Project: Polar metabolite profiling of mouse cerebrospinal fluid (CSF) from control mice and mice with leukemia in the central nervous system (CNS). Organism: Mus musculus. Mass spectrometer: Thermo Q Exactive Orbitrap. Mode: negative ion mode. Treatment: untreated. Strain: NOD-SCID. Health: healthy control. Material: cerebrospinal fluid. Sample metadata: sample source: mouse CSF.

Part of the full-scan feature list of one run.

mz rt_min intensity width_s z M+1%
319.012 11.61 6.8e5 11 - -
149.009 11.61 4.4e6 13 - -
404.028 11.61 2.9e6 19 - -
365.017 11.61 2.0e6 11 - -
421.043 11.61 1.2e6 18 - -
339.057 11.61 7.4e5 14 - -
235.046 11.61 5.7e5 19 - -
364.021 11.61 5.2e5 10 - -
160.062 11.61 5.0e5 37 - -
358.939 11.61 4.7e5 8 - -
525.054 11.61 4.2e5 18 - -
335.073 11.64 2.9e6 13 1 12
135.025 11.64 1.6e6 11 - -
151.994 11.64 4.7e5 88 - -
219.015 11.67 3.3e6 13 - -
316.012 11.67 8.2e5 13 - -
292.068 11.67 7.8e5 28 - -
135.072 11.67 6.1e5 11 - -
153.990 11.67 5.9e5 22 - -
300.036 11.67 5.2e5 13 - -
264.073 11.67 4.9e5 19 - -
295.885 11.69 5.2e5 10 - -
265.057 11.69 7.7e5 13 - -
277.057 11.69 6.0e5 16 - -
168.030 11.69 4.3e5 27 - -
273.025 11.71 2.0e6 11 1 9
336.026 11.71 1.4e6 8 - -
338.026 11.71 7.9e5 8 - -
440.998 11.71 5.6e5 12 1 14
426.938 11.72 4.6e6 4 - -
259.985 11.72 2.3e6 6 - -
228.997 11.72 2.2e6 4 - -
152.989 11.72 1.9e6 79 - -
602.988 11.72 1.9e6 5 - -
179.020 11.72 1.7e6 14 - -
416.947 11.72 1.5e6 4 - -
321.028 11.72 1.4e6 5 - -
276.987 11.72 1.4e6 5 - -
353.054 11.72 1.2e6 6 - -
350.976 11.72 1.2e6 3 - -
439.035 11.72 1.0e6 4 - -
197.977 11.72 9.5e5 38 - -
229.959 11.72 8.9e5 8 - -
154.996 11.72 8.5e5 10 - -
333.019 11.72 8.2e5 3 - -
269.039 11.72 6.1e5 6 - -
114.020 11.72 5.2e5 18 - -
182.046 11.72 5.0e5 80 - -
303.036 11.74 4.1e6 13 1 15
313.004 11.75 3.8e6 14 - -
127.999 11.75 1.7e6 61 - -
165.033 11.75 1.1e6 8 - -
343.031 11.75 1.0e6 14 - -
312.008 11.75 1.0e6 11 - -
379.089 11.75 8.8e5 29 - -
130.999 11.75 8.7e5 22 - -
297.025 11.75 7.6e5 10 - -
485.060 11.75 7.2e5 8 1 7
197.995 11.75 6.9e5 18 - -
140.981 11.75 6.3e5 10 - -
237.025 11.75 6.2e5 12 - -
125.995 11.75 5.6e5 29 - -
460.901 11.75 5.3e5 22 - -
495.044 11.75 5.0e5 12 - -
160.025 11.75 4.6e5 24 - -
165.020 11.75 4.6e5 10 - -
194.046 11.75 4.2e5 24 - -
417.053 11.77 1.4e6 8 - -
367.033 11.77 6.4e5 9 - -
306.986 11.77 5.4e6 3 1 15
187.025 11.77 4.4e6 16 - -
381.049 11.77 4.1e6 9 1 9
100.988 11.77 3.4e6 11 - -
406.044 11.77 2.7e6 8 1 12
267.036 11.77 2.5e6 11 - -
393.012 11.77 2.3e6 3 - -
263.041 11.77 1.9e6 16 - -
409.044 11.77 1.9e6 6 1 11
257.982 11.77 1.7e6 3 - -
409.099 11.77 1.6e6 16 1 15
441.051 11.77 1.6e6 8 1 6
403.053 11.77 1.3e6 11 1 16
383.064 11.77 1.1e6 6 - -
380.053 11.77 1.0e6 8 - -
349.078 11.77 7.3e5 13 - -
394.032 11.77 7.0e5 14 - -
423.058 11.77 6.8e5 10 - -
306.047 11.77 6.7e5 17 - -
365.055 11.77 6.0e5 6 - -
419.068 11.77 5.6e5 6 - -
323.043 11.77 5.5e5 6 - -
323.062 11.77 5.5e5 31 - -
374.998 11.77 4.8e5 6 - -
348.058 11.77 4.5e5 11 - -
397.044 11.79 2.4e6 8 1 13
481.065 11.79 5.6e5 11 1 9
396.047 11.79 5.0e5 8 - -
336.058 11.80 2.7e6 22 1 17
424.055 11.80 2.2e6 10 - -
443.014 11.80 1.7e6 10 1 27
377.014 11.80 1.6e6 8 1 14
497.060 11.80 1.3e6 8 1 22
337.041 11.80 1.2e6 12 1 18
165.034 11.80 1.2e6 10 - -
188.020 11.80 1.0e6 30 - -
362.085 11.80 1.0e6 13 1 6
271.010 11.80 6.1e5 10 - -
174.077 11.80 6.0e5 45 - -
209.022 11.80 5.5e5 10 - -
163.113 11.80 4.6e5 42 - -
78.959 11.83 5.9e5 10 - -
155.035 11.83 4.7e5 11 - -
280.039 11.85 5.8e5 11 1 30
88.990 11.85 3.9e6 6 - -
304.000 11.85 3.0e6 13 - -
166.975 11.85 2.2e6 11 - -
262.025 11.85 1.3e6 11 - -
88.966 11.85 8.2e5 6 - -
161.026 11.85 7.4e5 18 - -
191.037 11.85 4.3e5 16 - -
322.972 11.87 4.8e6 13 - -
245.011 11.88 2.6e6 12 - -
290.948 11.88 2.5e6 8 1 17
110.970 11.88 2.0e6 14 - -
418.960 11.88 1.9e6 13 1 21
340.982 11.88 1.8e6 14 1 9
364.053 11.88 1.7e6 18 - -
235.027 11.88 1.5e6 16 - -
200.953 11.88 1.4e6 11 - -
158.010 11.88 8.0e5 18 - -
301.057 11.88 5.9e5 19 - -
233.030 11.88 5.3e5 16 - -
392.977 11.88 5.0e5 8 - -
129.969 11.88 4.6e5 10 - -
173.026 11.88 4.4e5 14 - -
166.965 11.88 4.3e5 8 - -
276.005 11.88 4.3e5 14 - -
132.995 11.91 3.8e6 13 - -
221.939 11.91 3.4e6 13 - -
87.009 11.91 2.7e6 74 - -
277.001 11.91 1.5e6 18 - -
200.965 11.91 1.4e6 11 - -
131.999 11.91 9.9e5 11 - -
321.009 11.91 9.1e5 8 1 7
410.991 11.91 8.7e5 10 - -
361.023 11.91 7.6e5 13 - -
144.946 11.91 6.5e5 13 - -
244.015 11.91 6.4e5 11 - -
305.063 11.91 5.8e5 10 - -
306.926 11.91 5.0e5 6 - -
323.975 11.91 4.7e5 10 1 14
215.056 11.91 4.6e5 18 - -
416.944 11.93 7.2e5 16 - -
263.022 11.93 5.3e6 12 1 9
204.980 11.93 4.2e6 11 - -
362.993 11.93 3.5e6 3 1 16
232.015 11.93 2.3e6 5 - -
275.013 11.93 2.2e6 3 1 17
278.016 11.93 2.2e6 17 - -
257.982 11.93 2.1e6 5 - -
261.006 11.93 1.9e6 13 - -
426.937 11.93 1.5e6 4 - -
452.989 11.93 1.4e6 4 - -
338.967 11.93 1.1e6 16 1 5
289.001 11.93 1.1e6 14 - -
203.983 11.93 9.0e5 10 - -
149.954 11.93 8.8e5 10 - -
203.001 11.93 8.6e5 8 - -
178.983 11.93 7.5e5 11 - -
366.068 11.93 7.2e5 4 - -
312.943 11.93 5.7e5 8 - -
510.958 11.93 5.3e5 6 - -
269.039 11.93 4.9e5 5 - -
228.996 11.93 4.8e5 5 - -
299.916 11.96 3.2e6 12 1 24
300.914 11.96 2.2e6 12 - -
88.992 11.96 1.9e6 6 - -
226.932 11.96 1.6e6 11 - -
376.895 11.96 1.5e6 11 1 20
205.035 11.96 1.2e6 14 - -
154.947 11.96 1.1e6 13 - -
296.026 11.96 1.0e6 16 - -
286.001 11.96 7.1e5 14 - -
617.155 11.96 5.8e5 13 1 13
202.942 11.96 5.7e5 16 - -
403.033 11.96 5.2e5 13 - -
153.990 11.96 5.1e5 8 - -
288.950 11.96 5.1e5 11 - -
335.062 11.99 2.8e6 19 - -
242.031 11.99 1.2e6 13 1 14
301.020 11.99 9.0e5 19 - -
285.025 11.99 7.1e5 17 - -
150.952 11.99 5.1e5 13 - -
88.991 12.01 1.9e6 8 - -
210.972 12.01 1.4e6 16 - -
304.012 12.01 1.1e6 14 - -
269.015 12.01 8.5e5 20 - -
185.009 12.01 7.6e5 14 - -
88.994 12.01 5.3e5 14 - -
209.976 12.01 5.0e5 8 - -
